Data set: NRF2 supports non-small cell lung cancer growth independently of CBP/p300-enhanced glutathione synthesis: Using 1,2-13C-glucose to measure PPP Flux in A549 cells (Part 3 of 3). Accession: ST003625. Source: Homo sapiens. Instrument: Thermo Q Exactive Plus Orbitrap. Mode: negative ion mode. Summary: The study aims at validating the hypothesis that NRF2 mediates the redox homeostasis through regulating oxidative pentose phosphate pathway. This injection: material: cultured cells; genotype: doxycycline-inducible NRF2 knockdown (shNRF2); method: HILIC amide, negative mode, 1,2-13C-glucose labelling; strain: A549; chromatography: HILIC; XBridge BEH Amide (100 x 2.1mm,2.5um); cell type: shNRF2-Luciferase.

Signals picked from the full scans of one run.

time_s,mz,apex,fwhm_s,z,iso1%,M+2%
273,563.044,6.6e5,2,-,-,-
273,281.037,8.1e5,2,-,-,-
273,527.046,6.7e5,3,-,-,-
273,481.041,6.3e5,3,-,-,-
273,127.047,6.0e5,8,-,-,-
273,469.360,4.7e5,9,-,-,-
273,280.979,4.5e5,2,-,-,-
273,95.981,4.0e5,1,-,-,-
273,504.076,4.3e5,2,-,-,-
274,148.051,2.8e6,1,-,-,-
274,582.035,1.8e6,3,1,33,-
274,664.038,1.0e6,2,-,-,-
274,678.054,4.6e6,3,1,29,22
274,500.032,3.2e6,3,1,19,-
274,760.057,2.0e6,3,1,28,-
274,296.053,5.9e5,2,-,-,-
274,66.229,5.6e5,2,-,-,-
274,316.053,3.7e5,1,-,-,-
274,418.028,4.2e6,2,1,17,-
274,679.107,1.8e6,2,-,-,-
274,214.048,1.5e6,3,-,-,-
274,701.089,8.6e5,2,-,-,-
274,657.125,7.0e5,1,-,-,-
274,310.090,6.4e5,2,-,-,-
274,519.076,3.9e6,2,1,24,-
274,492.065,1.8e6,2,-,-,-
274,521.083,1.4e6,2,-,-,-
274,304.053,1.0e6,2,-,-,-
274,103.058,8.9e5,2,-,-,-
274,361.052,5.6e5,1,-,-,-
274,706.069,4.1e5,4,-,-,-
275,102.055,5.1e6,2,-,-,-
275,236.015,3.5e6,2,-,-,-
275,623.063,3.1e6,4,1,30,27
275,497.094,2.3e6,2,1,39,-
275,400.021,2.2e6,2,1,21,23
275,359.045,2.1e6,2,-,-,-
275,482.025,1.6e6,3,-,-,-
275,315.081,1.5e6,1,-,-,-
275,542.062,1.2e6,2,-,-,-
275,337.063,1.2e6,2,-,-,-
275,605.055,1.2e6,2,1,30,-
275,523.051,1.2e6,2,-,-,-
275,150.058,1.1e6,2,-,-,-
275,272.089,1.1e6,2,-,-,-
275,543.064,8.8e5,2,-,-,-
275,499.100,7.7e5,2,-,-,-
275,155.032,6.3e5,2,-,-,-
275,214.033,1.7e6,2,-,-,-
275,441.048,1.7e6,2,-,-,-
275,443.055,7.1e5,1,-,-,-
275,317.088,7.0e5,1,-,-,-
275,687.058,6.7e5,2,-,-,-
275,172.040,5.6e5,2,-,-,-
275,339.070,5.2e5,1,-,-,-
275,179.038,4.8e5,3,-,-,-
275,310.079,4.2e5,2,-,-,-
275,181.989,3.2e5,2,-,-,-
275,318.018,2.4e6,2,-,-,-
275,320.025,6.4e5,1,-,-,-
276,660.047,3.6e6,2,1,23,21
276,742.051,1.8e6,3,-,-,-
276,564.028,1.3e6,3,-,-,-
276,484.031,4.7e5,1,-,-,-
276,283.264,4.2e5,3,-,-,-
276,386.782,9.7e5,4,-,-,-
276,222.912,7.0e5,7,-,-,-
276,256.092,5.1e5,2,-,-,-
276,158.911,3.7e5,1,-,-,-
276,304.852,1.1e6,5,-,-,-
276,236.065,1.1e6,6,-,-,-
276,621.025,4.9e5,4,-,-,-
277,223.031,7.3e5,3,-,-,-
277,223.011,6.5e5,5,-,-,-
277,554.040,5.1e5,3,-,-,-
277,154.061,2.6e6,4,-,-,-
277,288.008,4.2e5,1,-,-,-
277,258.047,2.9e5,2,-,-,-
277,161.045,4.1e6,3,-,-,-
277,70.338,1.9e6,4,-,-,-
277,117.018,7.3e5,2,-,-,-
277,468.703,5.2e5,4,-,-,-
277,305.047,4.1e5,3,-,-,-
277,90.046,3.9e5,4,-,-,-
278,124.001,4.8e6,10,-,-,-
278,797.042,3.8e6,4,1,27,-
278,222.062,1.8e6,2,-,-,-
278,305.009,1.4e6,5,-,-,-
278,702.027,9.5e5,3,-,-,-
278,79.450,8.2e5,3,-,-,-
278,550.989,4.1e5,2,-,-,-
278,70.450,3.7e5,4,-,-,-
278,142.074,3.0e5,3,-,-,-
278,87.008,1.8e6,2,-,-,-
278,468.995,8.8e5,3,-,-,-
278,125.023,8.0e5,3,-,-,-
278,99.008,6.9e5,2,-,-,-
278,553.038,2.8e6,4,-,-,-
278,564.028,1.8e6,2,-,-,-
278,783.027,1.1e6,3,-,-,-
278,99.005,8.3e5,7,-,-,-
278,605.005,7.4e5,4,-,-,-
278,61.338,5.5e5,4,-,-,-
278,156.990,5.4e5,7,-,-,-
278,454.997,4.9e5,3,-,-,-
278,318.018,3.3e6,2,1,16,25
278,400.022,2.8e6,2,1,23,-
278,482.025,2.1e6,2,1,32,26
278,305.042,1.7e6,8,-,-,-
278,154.011,1.0e6,2,-,-,-
278,646.031,9.7e5,2,-,-,-
278,469.064,9.3e5,4,-,-,-
278,141.028,9.3e5,6,-,-,-
278,485.004,8.7e5,4,-,-,-
278,223.008,8.2e5,6,-,-,-
278,386.993,6.6e5,4,-,-,-
278,879.046,6.5e5,3,-,-,-
278,221.999,4.8e5,2,-,-,-
278,101.023,4.7e5,3,-,-,-
278,687.008,4.7e5,1,-,-,-
278,469.362,4.7e5,4,-,-,-
278,468.009,4.7e5,1,-,-,-
279,701.024,4.2e6,4,-,-,-
279,538.020,2.2e6,5,1,33,-
279,214.033,1.8e6,2,-,-,-
279,387.275,8.4e5,3,-,-,-
279,223.128,6.7e5,4,-,-,-
279,728.035,6.5e5,2,-,-,-
279,280.979,4.3e5,4,-,-,-
279,68.781,4.2e5,3,-,-,-
279,216.040,4.1e5,2,-,-,-
279,305.197,1.0e6,4,-,-,-
279,567.007,5.1e5,4,-,-,-
279,304.003,4.7e5,2,-,-,-
279,141.011,5.0e6,3,-,-,-
279,127.047,6.5e5,4,-,-,-
279,126.995,5.2e5,5,-,-,-
279,539.958,1.2e6,1,-,-,-
279,673.954,8.6e5,1,-,-,-
279,222.910,4.3e5,2,-,-,-
279,118.968,3.1e5,3,-,-,-
280,610.970,5.0e6,2,1,12,-
280,432.949,3.4e6,2,-,-,-
280,632.952,3.4e6,1,-,-,-
280,140.960,2.8e6,3,-,-,-
280,714.956,2.2e6,1,-,-,-
280,514.951,1.8e6,2,-,-,-
280,610.930,1.8e6,1,-,-,-
280,550.950,1.7e6,2,-,-,-
280,692.974,1.7e6,1,-,-,-
280,591.951,1.3e6,1,-,-,-
280,580.960,1.1e6,1,-,-,-
280,621.961,9.9e5,1,-,-,-
280,596.955,9.6e5,1,-,-,-
280,752.912,8.2e5,1,-,-,-
280,468.946,6.5e5,2,-,-,-
280,651.930,6.5e5,1,-,-,-
280,95.980,4.1e5,7,-,-,-
280,144.024,3.9e5,2,-,-,-
280,588.905,5.1e6,2,1,11,-
280,350.945,4.9e6,3,-,-,-
280,569.927,1.7e6,1,-,-,-
280,528.926,1.6e6,2,-,-,-
280,599.896,1.1e6,1,-,-,-
280,574.889,9.8e5,1,-,-,-
280,603.921,5.9e5,1,-,-,-
280,656.893,4.8e5,2,-,-,-
280,295.953,4.0e5,1,-,-,-
280,336.930,3.3e5,2,-,-,-
280,246.960,4.6e6,3,-,-,-
280,342.979,3.1e6,3,-,-,-
280,670.909,2.3e6,2,-,-,-
280,558.895,1.7e6,1,-,-,-
280,492.886,1.6e6,2,-,-,-
280,730.847,1.4e6,1,-,-,-
280,487.924,1.2e6,1,-,-,-
280,577.872,1.0e6,2,-,-,-
280,629.865,9.7e5,2,-,-,-
280,388.901,8.8e5,3,-,-,-
280,566.923,7.9e5,2,-,-,-
280,670.866,7.8e5,1,-,-,-
280,547.904,7.2e5,1,-,-,-
280,790.783,6.3e5,2,-,-,-
280,559.833,4.9e5,2,-,-,-
280,566.840,4.6e6,2,1,8,-
280,484.920,3.1e6,3,-,-,-
280,648.843,2.5e6,1,-,-,-
280,525.838,2.5e6,2,-,-,-
280,555.807,2.4e6,2,-,-,-
280,454.868,2.2e6,2,-,-,-
280,328.880,2.2e6,3,-,-,-
280,495.869,2.1e6,2,-,-,-
280,536.871,1.9e6,2,-,-,-
280,596.808,1.7e6,2,-,-,-
280,708.781,1.5e6,2,-,-,-
280,522.876,1.2e6,3,-,-,-
280,607.842,1.1e6,2,-,-,-
280,588.865,1.1e6,2,-,-,-
280,686.799,9.8e5,2,-,-,-
280,686.716,9.3e5,2,-,-,-
280,384.823,8.8e5,2,-,-,-
280,637.810,8.7e5,2,-,-,-
280,626.861,8.5e5,2,-,-,-
280,768.718,7.0e5,1,-,-,-
280,667.779,6.7e5,1,-,-,-
280,477.829,6.2e5,2,-,-,-
280,618.832,6.2e5,2,-,-,-
280,615.786,5.4e5,2,-,-,-
280,321.917,4.8e5,2,-,-,-
280,328.963,4.7e5,2,-,-,-
280,61.987,4.0e5,1,-,-,-
281,533.783,2.7e6,2,-,-,-
281,242.965,2.5e6,3,-,-,-
281,664.734,2.3e6,2,-,-,-
281,473.846,2.1e6,2,-,-,-
281,402.833,1.9e6,2,-,-,-
281,626.777,1.9e6,2,-,-,-
281,593.763,1.8e6,2,-,-,-
281,544.858,1.5e6,2,-,-,-
281,514.805,1.3e6,2,-,-,-
281,362.841,1.2e6,3,-,-,-
281,413.866,1.0e6,2,-,-,-
281,547.862,1.0e6,2,-,-,-
281,544.816,9.9e5,2,-,-,-
281,724.712,7.2e5,2,-,-,-
281,518.830,7.1e5,2,-,-,-
281,425.836,6.7e5,2,-,-,-
281,689.803,6.1e5,1,-,-,-
281,656.747,6.1e5,2,-,-,-
281,485.815,4.9e5,1,-,-,-
281,232.944,4.3e5,1,-,-,-
281,262.897,3.2e5,2,-,-,-
281,544.774,3.6e6,2,-,-,-
281,440.831,3.4e6,2,-,-,-
281,391.843,2.6e6,2,-,-,-
281,571.781,2.4e6,2,-,-,-
281,410.883,2.0e6,3,-,-,-
281,429.840,1.9e6,2,-,-,-
281,653.743,1.5e6,2,-,-,-
281,186.938,9.4e5,3,-,-,-
281,514.847,9.1e5,2,-,-,-
281,746.736,8.0e5,2,-,-,-
281,604.795,7.7e5,2,-,-,-
281,97.973,7.4e5,5,-,-,-
281,784.692,6.8e5,2,-,-,-
281,324.885,6.7e5,3,-,-,-
281,496.807,5.4e5,2,-,-,-
281,470.904,5.4e5,2,-,-,-
281,465.900,5.4e5,2,-,-,-
281,645.756,5.2e5,2,-,-,-
281,675.725,5.2e5,1,-,-,-
281,460.818,4.9e5,3,-,-,-
281,713.722,4.8e5,1,-,-,-
281,451.822,4.8e6,2,1,8,-
281,642.752,4.2e6,2,-,-,-
281,432.844,4.0e6,2,1,9,-
281,489.820,3.5e6,2,-,-,-
281,511.801,3.3e6,2,-,-,-
281,560.790,2.1e6,2,-,-,-
281,421.853,1.8e6,2,-,-,-
281,582.773,1.8e6,2,-,-,-
281,609.779,1.5e6,2,-,-,-
281,448.839,1.5e6,2,-,-,-
281,443.835,1.5e6,2,-,-,-
281,574.785,1.3e6,2,-,-,-
281,680.749,1.1e6,2,-,-,-
281,473.804,8.7e5,2,-,-,-
281,585.776,8.1e5,2,-,-,-
281,604.754,7.7e5,2,-,-,-
281,470.821,7.5e5,3,-,-,-
281,492.824,6.7e5,2,-,-,-
281,552.824,6.5e5,1,-,-,-
281,664.817,5.9e5,2,-,-,-
281,480.833,5.5e5,2,-,-,-
281,697.748,4.5e5,1,-,-,-
281,228.949,4.5e5,3,-,-,-
281,480.814,4.1e5,2,-,-,-
281,724.755,3.6e5,2,-,-,-
281,344.830,3.5e5,2,-,-,-
282,462.813,4.1e6,2,-,-,-
282,302.903,4.0e6,3,-,-,-
282,418.891,3.4e6,3,-,-,-
282,503.815,2.5e6,2,-,-,-
282,306.898,2.0e6,3,-,-,-
282,160.961,1.4e6,3,-,-,-
282,631.760,1.4e6,1,-,-,-
282,426.857,1.2e6,3,-,-,-
282,762.710,1.0e6,2,-,-,-
282,418.849,9.4e5,2,-,-,-
282,634.764,8.4e5,2,-,-,-
282,502.814,5.5e5,1,-,-,-
282,729.738,5.4e5,2,-,-,-
282,495.828,4.0e5,2,-,-,-
282,95.980,3.3e5,1,-,-,-
282,491.805,3.2e5,1,-,-,-
282,154.927,3.1e5,4,-,-,-
282,322.918,3.1e5,2,-,-,-
282,280.921,4.4e6,3,-,-,-
282,220.899,4.0e6,3,-,-,-
282,538.808,3.2e6,2,-,-,-
282,284.916,2.9e6,3,-,-,-
282,549.799,2.8e6,2,-,-,-
282,340.859,2.8e6,3,-,-,-
282,527.817,2.6e6,2,-,-,-
282,467.837,1.9e6,2,-,-,-
282,587.796,1.4e6,2,-,-,-
282,740.729,1.4e6,2,-,-,-
282,636.785,1.4e6,2,-,-,-
282,582.813,1.4e6,2,-,-,-
282,266.984,1.4e6,2,-,-,-
282,658.768,1.2e6,2,-,-,-
282,366.919,1.0e6,3,-,-,-
282,288.888,9.9e5,3,-,-,-
282,404.875,8.2e5,2,-,-,-
282,691.741,7.9e5,2,-,-,-
282,266.906,7.6e5,3,-,-,-
282,707.756,7.5e5,1,-,-,-
282,702.732,7.3e5,1,-,-,-
282,348.987,6.1e5,1,-,-,-
282,407.858,4.8e5,2,-,-,-
282,364.878,4.6e5,2,-,-,-
282,523.795,4.4e5,1,-,-,-
282,408.925,4.2e5,2,-,-,-
282,454.826,3.7e5,1,-,-,-
282,125.042,3.2e6,1,-,-,-
282,696.765,2.1e6,2,-,-,-
282,516.826,2.0e6,2,-,-,-
282,718.747,1.7e6,2,-,-,-
282,647.776,1.1e6,2,-,-,-
282,614.803,9.0e5,2,-,-,-
282,245.002,8.6e5,1,-,-,-
282,184.980,7.8e5,2,-,-,-
282,244.919,7.0e5,2,-,-,-
282,322.848,6.7e5,3,-,-,-
282,481.833,4.9e5,2,-,-,-
282,685.773,4.5e5,2,-,-,-
282,506.818,4.2e5,2,-,-,-
282,360.874,3.8e5,2,-,-,-
282,300.866,3.0e5,2,-,-,-
282,318.877,4.2e6,2,-,-,-
282,162.998,1.8e6,2,-,-,-
282,565.815,1.6e6,2,-,-,-
282,625.794,1.3e6,2,-,-,-
282,560.831,8.8e5,3,-,-,-
282,338.892,7.6e5,3,-,-,-
282,304.940,5.8e5,2,-,-,-
282,458.851,5.7e5,3,-,-,-
282,289.050,4.1e5,2,-,-,-
283,674.783,1.7e6,2,-,-,-
283,222.936,1.0e6,2,-,-,-
283,218.932,9.0e5,4,-,-,-
283,603.812,7.5e5,1,-,-,-
283,175.035,7.1e5,3,-,-,-
283,207.046,5.7e5,2,-,-,-
283,794.742,5.6e5,1,-,-,-
283,592.822,4.4e5,2,-,-,-
283,438.835,3.8e5,2,-,-,-
283,124.041,3.6e5,2,-,-,-
283,734.762,2.9e5,2,-,-,-
283,64.090,2.9e5,1,-,-,-
283,652.801,1.5e6,2,-,-,-
283,182.943,8.7e5,2,-,-,-
283,663.792,7.7e5,1,-,-,-
283,630.819,6.0e5,2,-,-,-
283,436.869,4.6e5,2,-,-,-
283,543.833,4.3e5,2,-,-,-
283,772.760,4.0e5,2,-,-,-
283,532.842,3.4e6,2,-,-,-
283,98.973,2.8e6,6,-,-,-
283,296.895,1.7e6,2,-,-,-
283,80.962,8.6e5,5,-,-,-
283,316.910,6.7e5,3,-,-,-
283,134.036,4.7e5,3,-,-,-
283,200.922,3.5e5,2,-,-,-
283,251.989,3.2e5,3,-,-,-
283,111.026,2.9e5,2,-,-,-
284,436.828,1.0e6,1,-,-,-
284,258.038,5.9e5,2,-,-,-
284,158.925,3.4e6,3,-,-,-
284,91.030,9.8e5,3,-,-,-
284,232.902,4.5e5,2,-,-,-
284,294.928,3.9e5,2,-,-,-
284,534.805,3.6e5,1,-,-,-
284,89.043,3.6e5,18,-,-,-
284,272.089,3.1e5,4,-,-,-
284,152.986,2.9e5,3,-,-,-
284,414.846,3.7e6,2,-,-,-
284,563.124,2.5e6,2,1,32,25
284,512.823,7.5e5,2,-,-,-
284,90.046,6.1e5,3,-,-,-
284,337.906,5.4e5,3,-,-,-
284,330.880,3.2e5,2,-,-,-
285,278.950,2.6e6,2,-,-,-
285,334.880,2.6e6,2,-,-,-
285,166.985,3.1e5,1,-,-,-
285,61.017,5.0e6,19,-,-,-
285,329.031,3.8e6,3,1,21,-
285,234.029,7.8e5,2,-,-,-
285,345.142,5.5e5,2,-,-,-
285,150.979,4.9e5,3,-,-,-
